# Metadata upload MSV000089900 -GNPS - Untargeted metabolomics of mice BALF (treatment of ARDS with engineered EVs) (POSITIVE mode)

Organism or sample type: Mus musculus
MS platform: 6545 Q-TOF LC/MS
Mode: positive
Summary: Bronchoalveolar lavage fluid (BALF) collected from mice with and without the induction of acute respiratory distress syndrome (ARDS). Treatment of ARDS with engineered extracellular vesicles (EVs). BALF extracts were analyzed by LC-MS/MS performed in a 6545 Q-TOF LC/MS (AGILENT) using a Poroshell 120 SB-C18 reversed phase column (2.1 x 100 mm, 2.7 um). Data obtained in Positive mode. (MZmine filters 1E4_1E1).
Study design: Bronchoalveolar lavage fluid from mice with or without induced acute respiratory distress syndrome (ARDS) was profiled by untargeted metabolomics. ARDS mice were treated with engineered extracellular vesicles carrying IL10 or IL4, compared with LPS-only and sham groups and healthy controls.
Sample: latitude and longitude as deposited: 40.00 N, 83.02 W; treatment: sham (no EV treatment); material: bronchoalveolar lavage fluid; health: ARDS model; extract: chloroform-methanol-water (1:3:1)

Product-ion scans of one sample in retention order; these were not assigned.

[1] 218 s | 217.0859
57.0580 23
72.0817 100
73.0272 27
75.0605 6
84.9624 27
99.0440 36
99.0641 6
104.9634 18
108.9972 17
118.0850 47
127.0331 40
138.9282 29
150.9601 32
152.0554 18
152.9010 13
166.9590 14
166.9966 33
168.9627 16
170.9765 13
171.0501 65
180.9762 7
181.0786 29
184.8335 30
184.9550 7
186.1243 6
186.8266 12
198.9282 28
217.0870 59

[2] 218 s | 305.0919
56.9646 10
72.0780 3
100.9909 8
136.9298 3
141.8986 4
145.0190 25
145.0538 2
155.0006 7
164.8960 2
176.9386 4
188.9860 2
189.0444 100
192.8690 2
197.0099 3
198.9069 7
199.0874 4
204.9045 3
206.9099 2
220.9218 3
222.9025 3
232.8322 3
237.8541 7
238.0243 6
242.8303 6
242.8971 5
245.8951 8
250.9082 16
305.0899 38

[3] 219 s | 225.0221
56.9639 7
61.0355 9
61.0837 10
84.9589 32
99.0526 11
102.0488 11
112.9631 11
122.0591 6
124.9888 5
128.9652 8
129.9190 19
130.1023 6
145.0178 81
151.1103 9
161.0190 9
161.9317 15
170.8520 8
171.9378 4
173.0364 15
173.1273 6
178.8916 18
187.1388 6
188.9439 4
189.0453 100
190.9414 3
192.9399 9
196.9258 16
222.8813 20

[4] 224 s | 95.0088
64.9963 3
74.9311 2
76.9273 14
76.9659 2
92.9920 3
95.0090 100

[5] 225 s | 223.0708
68.9798 13
74.9320 9
83.0071 12
84.0786 28
84.9597 34
86.9662 7
88.9637 40
94.9737 43
113.0185 49
115.0152 13
118.9868 51
127.0146 9
131.0317 34
136.9277 22
140.9151 4
145.0259 59
148.9364 4
152.9001 6
158.9285 15
162.0489 20
163.0374 100
164.1056 19
172.9427 21
178.1212 14
187.0962 13
190.9434 9
191.0502 14
206.9460 6

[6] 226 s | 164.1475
55.9347 18
60.0657 4
61.0759 3
72.9857 4
73.9455 2
76.0933 5
83.9281 2
83.9411 2
84.9621 7
85.9427 3
85.9647 4
86.9533 6
88.9147 3
89.9647 5
92.9922 5
100.9318 6
101.9394 20
107.0677 2
113.9425 4
114.9410 3
118.1411 100
118.9232 2
128.0708 6
130.9414 4
132.9021 7
146.9352 3
146.9591 9
164.1445 19

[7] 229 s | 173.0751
56.9632 10
60.9554 13
68.9805 8
69.0721 6
75.0425 7
93.0140 9
94.9995 3
97.0310 11
98.9914 14
106.9501 8
108.9764 20
110.9894 4
112.0736 11
118.9213 14
120.9506 13
122.9485 19
124.9638 36
128.9485 11
134.9448 7
136.9317 100
137.0074 14
138.9869 3
140.9568 14
141.0009 8
152.9796 3
154.9754 17
155.0258 7
173.0787 35

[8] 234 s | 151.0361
85.9626 5
85.9744 1
86.9541 5
88.9120 9
88.9613 3
94.9350 5
98.9840 12
118.9711 3
122.9545 7
132.8913 25
132.9416 1
132.9597 6
133.0235 26
133.0739 2
136.9478 5
151.0352 100

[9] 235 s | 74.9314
54.6574 1
74.9314 100

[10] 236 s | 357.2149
98.0976 100
115.0108 6
143.0810 8
169.1342 50
175.0683 5
197.1309 39
200.2210 2
209.0961 6
250.8884 2
251.8518 1
252.8222 1
255.8496 7
259.0980 1
268.1650 2
270.0933 2
277.0994 9
284.8758 6
300.9325 2
302.9124 4
320.8747 2
320.9475 6
321.9061 5
321.9648 3
338.8297 5
338.8603 2
338.8899 5
339.1989 1
357.2139 26

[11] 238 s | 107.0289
58.9683 7
59.0075 34
70.9789 25
74.9309 92
74.9762 1
75.0024 100
75.0465 3
77.0154 16
79.0530 10
88.9527 47
88.9907 2
89.0165 16
89.0419 10
97.9589 14

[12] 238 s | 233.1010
83.9485 10
84.9607 30
92.8984 8
112.0939 2
124.9879 14
136.9336 12
140.9187 15
154.9090 3
157.0184 7
168.9551 4
169.0456 9
174.1120 4
176.8902 37
178.8820 5
178.9229 9
182.8598 5
182.8911 16
182.9236 2
183.8931 3
196.8951 13
196.9195 10
198.0884 2
200.9354 16
201.0789 4
215.0895 84
215.1341 2
215.8667 2
233.1008 100

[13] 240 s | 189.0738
52.9992 97
68.9944 24
69.0187 42
74.9310 15
83.0094 83
84.9606 100
85.0264 18
88.9518 9
97.0263 44
103.0330 18
112.0484 58
114.9713 15
123.9103 39
129.0135 23
134.9427 24
138.9300 12
138.9667 14
140.9369 17
140.9552 11
142.0603 27
143.0022 13
152.9050 31
152.9777 14
156.9277 26
170.9306 35
170.9483 15
171.0641 12
180.9097 19

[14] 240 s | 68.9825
68.9332 51
68.9824 100
69.0258 3

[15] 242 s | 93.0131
60.9491 3
60.9842 6
74.9313 2
75.0020 14
93.0134 100

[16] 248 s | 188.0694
55.0538 23
82.0639 42
84.9584 100
84.9849 11
134.9364 39
160.0972 51
170.9124 29
170.9475 64
170.9711 12
188.0658 75

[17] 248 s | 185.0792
67.9797 44
68.0028 4
74.9315 20
74.9545 2
84.9604 39
85.9426 17
102.0943 38
102.1117 10
113.0068 17
120.9530 100
121.0092 2
122.9716 71
134.9413 17
135.0191 16
136.9272 10
136.9855 41
148.9477 38
152.9058 11
152.9809 21
166.8611 6
166.9974 36
167.1306 2
168.8699 4
170.9951 6
176.0002 22
185.0791 56

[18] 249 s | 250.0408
67.9810 19
81.9949 10
84.9623 8
84.9725 2
95.0842 1
100.9884 4
136.9340 6
158.0301 1
159.0131 13
160.0444 84
160.1912 2
169.0222 5
178.0549 5
186.0223 33
203.9106 5
204.0354 100
204.1356 3

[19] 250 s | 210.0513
56.9627 3
81.0025 4
84.9600 20
85.0265 1
103.0519 6
107.0511 5
120.0785 10
125.8992 24
125.9324 3
146.9194 14
147.9233 29
147.9528 4
147.9827 2
156.9575 13
161.0453 17
163.9650 2
166.0228 5
210.0514 100

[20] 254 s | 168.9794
55.0538 8
56.9645 73
76.9998 10
81.0001 16
82.0616 7
82.9948 6
84.9607 11
88.9999 2
90.9498 13
95.0092 8
103.9671 5
106.9806 12
112.9704 3
116.9280 5
118.9223 12
119.0091 17
122.0875 6
122.9405 15
122.9760 53
123.0031 7
123.0903 11
124.9918 4
133.0227 5
136.9322 100
136.9786 3
137.0196 18
138.9838 6
150.9723 12

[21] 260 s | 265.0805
82.9981 15
110.9778 20
116.0164 15
139.0374 43
144.9825 23
149.0335 100
149.1788 2
158.0320 16
158.9118 21
158.9340 5
158.9965 9
160.0067 4
178.0265 6
186.9770 13
196.9886 17
198.9001 9
207.8217 20
208.8750 11
210.8529 15
211.1891 3
213.8549 9
214.9203 24
229.0612 9
247.1070 26
247.1435 4
265.0829 16

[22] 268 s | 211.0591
80.9478 51
81.9625 94
82.0095 4
84.9580 95
136.9309 45
146.9586 46
147.0065 6
147.0838 33
153.1967 6
164.9989 20
172.9361 100
174.9672 7
211.0573 82

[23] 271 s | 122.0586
56.9627 5
58.9548 9
60.9865 46
72.9886 30
79.0415 60
85.9653 89
86.0228 3
89.9829 32
90.9026 100
94.0635 25
98.0594 50
103.9995 4
106.0630 16
118.9210 60

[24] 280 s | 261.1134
136.9298 1
194.1314 3
196.9398 3
196.9865 2
206.8938 2
210.9277 2
216.9103 6
217.1069 19
217.1714 1
218.2411 2
224.9042 1
229.0703 10
243.1046 26
243.1828 1
244.1051 5
261.1126 100

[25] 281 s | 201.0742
74.0594 5
74.9298 6
86.9537 10
113.9406 7
136.9298 52
150.9169 7
150.9554 5
155.0147 10
155.0345 1
168.9554 4
168.9958 7
180.9344 7
201.0749 100

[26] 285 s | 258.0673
158.0869 1
194.8883 3
200.0575 5
213.9180 8
218.9742 1
226.8842 7
226.9469 3
226.9942 1
240.8865 1
240.9369 3
242.8819 7
248.8803 1
258.0667 100

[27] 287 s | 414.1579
120.0790 6
139.0040 8
142.0222 6
197.9258 13
209.0235 14
214.0759 12
228.1317 7
229.1217 7
229.2142 5
244.0864 87
248.0481 5
273.1013 26
276.1143 6
276.7188 6
280.0622 89
282.8765 8
284.0620 4
284.8523 5
288.3548 7
303.1127 100
308.0560 6
314.0567 6
346.0284 5
350.0296 6
360.1689 13
368.2667 5
378.1854 25
393.8578 4

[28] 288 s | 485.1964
142.0197 4
170.0147 3
186.0743 2
189.0466 3
214.0737 3
226.0749 5
229.0410 2
244.0866 84
244.1468 1
272.0787 5
280.0638 34
281.1051 1
304.8373 2
319.1584 15
342.0684 3
344.1414 6
347.1501 3
356.1406 7
373.9374 4
374.1491 100
389.9958 3
390.2099 4
408.8724 2
416.8245 1
421.8821 4
431.2103 4
449.2199 47
449.7520 2

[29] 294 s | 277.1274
60.0783 7
84.9595 7
85.0273 13
140.9866 7
145.0180 67
163.9792 7
181.0189 7
183.8944 12
185.0974 7
194.8630 14
205.8721 6
208.9285 7
212.8480 6
212.9925 15
213.0546 6
213.0748 42
220.8663 8
222.9128 7
226.9031 12
231.0540 21
232.1395 7
242.1911 12
245.0977 35
250.0829 6
258.8302 6
258.9431 11
259.1162 100
277.1259 65

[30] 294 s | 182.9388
84.9599 28
84.9880 2
115.0081 2
118.9204 9
132.9016 2
136.9314 99
136.9849 6
147.9057 12
150.9214 5
150.9782 6
150.9964 6
164.9177 17
164.9778 7
165.0054 4
165.0497 13
165.0743 2
182.9397 100
